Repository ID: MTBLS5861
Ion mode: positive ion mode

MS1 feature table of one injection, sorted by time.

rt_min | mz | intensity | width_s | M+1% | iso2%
9.03 | 828.5617 | 3.2e4 | 8 | 65 | -
9.03 | 648.5318 | 3.2e4 | 18 | - | -
9.03 | 812.5353 | 3.0e4 | 7 | - | -
9.03 | 574.5274 | 2.7e4 | 18 | - | -
9.03 | 553.4654 | 2.7e4 | 8 | - | -
9.03 | 539.4512 | 2.6e4 | 7 | - | -
9.03 | 589.4859 | 2.4e4 | 10 | - | -
9.03 | 788.5895 | 2.3e4 | 20 | - | -
9.03 | 790.6020 | 2.3e4 | 60 | - | -
9.06 | 604.5012 | 1.9e5 | 10 | 43 | 18
9.06 | 636.5963 | 1.5e5 | 17 | 48 | -
9.06 | 397.3488 | 1.2e5 | 12 | 31 | -
9.06 | 861.3851 | 1.0e5 | 8 | 119 | -
9.06 | 794.5741 | 7.3e4 | 12 | 59 | -
9.06 | 701.5625 | 6.2e4 | 25 | 57 | -
9.06 | 705.5707 | 5.4e4 | 20 | 63 | -
9.06 | 531.4112 | 3.5e4 | 7 | - | -
9.06 | 891.7335 | 2.8e4 | 13 | 62 | -
9.06 | 983.7810 | 2.7e4 | 12 | 63 | -
9.06 | 454.4647 | 2.5e4 | 8 | - | -
9.08 | 615.5015 | 5.0e4 | 12 | 58 | -
9.08 | 823.5378 | 4.9e4 | 10 | - | -
9.08 | 704.5271 | 3.0e4 | 17 | 70 | -
9.08 | 860.6153 | 2.9e4 | 15 | 61 | 63
9.08 | 1243.7597 | 2.6e4 | 7 | - | -
9.08 | 659.5235 | 2.5e4 | 8 | - | -
9.11 | 778.5427 | 1.5e5 | 10 | 52 | -
9.11 | 409.3477 | 1.3e5 | 13 | 31 | -
9.11 | 543.4805 | 1.2e5 | 17 | 45 | -
9.11 | 613.4863 | 7.4e4 | 8 | 44 | -
9.11 | 704.5725 | 7.1e4 | 13 | - | -
9.11 | 847.5750 | 4.4e4 | 8 | 62 | -
9.11 | 490.4652 | 4.4e4 | 13 | - | -
9.11 | 737.5456 | 4.2e4 | 17 | - | -
9.11 | 597.5236 | 4.2e4 | 13 | 49 | -
9.11 | 762.6230 | 3.7e4 | 13 | 73 | -
9.11 | 475.4255 | 2.9e4 | 15 | - | -
9.11 | 631.5359 | 2.7e4 | 48 | - | -
9.14 | 528.5010 | 1.9e5 | 10 | 36 | 10
9.14 | 724.4954 | 1.2e5 | 15 | 45 | -
9.14 | 545.4954 | 9.6e4 | 20 | - | -
9.14 | 216.0642 | 9.4e4 | 8 | - | -
9.14 | 460.4542 | 9.4e4 | 12 | 45 | -
9.14 | 755.5561 | 9.1e4 | 13 | - | -
9.14 | 687.5003 | 8.2e4 | 10 | - | -
9.14 | 583.4757 | 7.3e4 | 17 | 44 | -
9.14 | 700.4958 | 6.8e4 | 15 | - | -
9.14 | 601.5219 | 6.3e4 | 22 | - | -
9.14 | 559.4758 | 6.1e4 | 18 | - | -
9.14 | 527.4854 | 5.2e4 | 28 | - | -
9.14 | 1015.7501 | 5.0e4 | 15 | 67 | -
9.14 | 726.5529 | 4.6e4 | 12 | 73 | -
9.14 | 626.5490 | 4.5e4 | 23 | - | -
9.14 | 766.5453 | 4.4e4 | 12 | - | -
9.14 | 312.2558 | 4.2e4 | 10 | - | -
9.14 | 198.0535 | 3.9e4 | 8 | - | -
9.14 | 414.4331 | 3.9e4 | 8 | - | -
9.14 | 531.4872 | 3.8e4 | 28 | - | -
9.14 | 767.5548 | 3.5e4 | 22 | - | -
9.14 | 702.5122 | 3.2e4 | 10 | - | -
9.14 | 588.5049 | 3.1e4 | 55 | - | -
9.14 | 762.5490 | 2.8e4 | 25 | - | -
9.14 | 788.5668 | 2.8e4 | 29 | - | -
9.14 | 823.5848 | 2.6e4 | 8 | 76 | -
9.14 | 765.5934 | 2.5e4 | 22 | - | -
9.14 | 833.5961 | 2.4e4 | 18 | - | -
9.14 | 791.6021 | 2.4e4 | 17 | 69 | -
9.14 | 629.5185 | 2.3e4 | 33 | - | -
9.14 | 770.5705 | 2.3e4 | 15 | - | -
9.16 | 720.5588 | 1.2e5 | 8 | - | -
9.16 | 563.5063 | 8.8e4 | 18 | - | -
9.16 | 550.4268 | 8.5e4 | 10 | 35 | -
9.16 | 894.6058 | 8.2e4 | 10 | 62 | -
9.16 | 800.6183 | 7.8e4 | 10 | 53 | 43
9.16 | 754.5431 | 7.3e4 | 12 | - | -
9.16 | 569.5437 | 7.1e4 | 15 | - | -
9.16 | 580.4371 | 5.7e4 | 8 | 49 | -
9.16 | 728.5258 | 3.3e4 | 12 | 71 | -
9.16 | 521.4596 | 3.0e4 | 12 | - | -
9.16 | 763.5559 | 3.0e4 | 22 | - | -
9.16 | 743.5593 | 2.8e4 | 12 | - | -
9.16 | 562.4264 | 2.6e4 | 7 | - | -
9.16 | 782.5230 | 2.4e4 | 12 | - | -
9.16 | 635.5421 | 2.3e4 | 45 | - | -
9.16 | 681.5833 | 2.3e4 | 20 | - | -
9.19 | 804.5583 | 1.4e5 | 14 | 55 | -
9.19 | 708.5341 | 1.3e5 | 10 | 47 | -
9.19 | 552.4417 | 7.3e4 | 10 | 41 | -
9.19 | 672.4615 | 6.4e4 | 8 | - | -
9.19 | 738.6504 | 3.7e4 | 8 | 52 | -
9.19 | 650.6109 | 3.6e4 | 23 | - | -
9.19 | 533.4919 | 2.8e4 | 12 | - | -
9.22 | 696.5428 | 1.6e5 | 12 | 47 | 22
9.22 | 878.5742 | 9.6e4 | 10 | 70 | 26
9.22 | 730.5421 | 9.0e4 | 12 | 58 | -
9.22 | 764.5561 | 8.7e4 | 14 | - | -
9.22 | 509.5218 | 8.0e4 | 12 | 38 | -
9.22 | 341.3067 | 7.7e4 | 14 | - | -
9.22 | 591.5076 | 5.2e4 | 24 | - | -
9.22 | 474.4699 | 5.1e4 | 12 | 39 | -
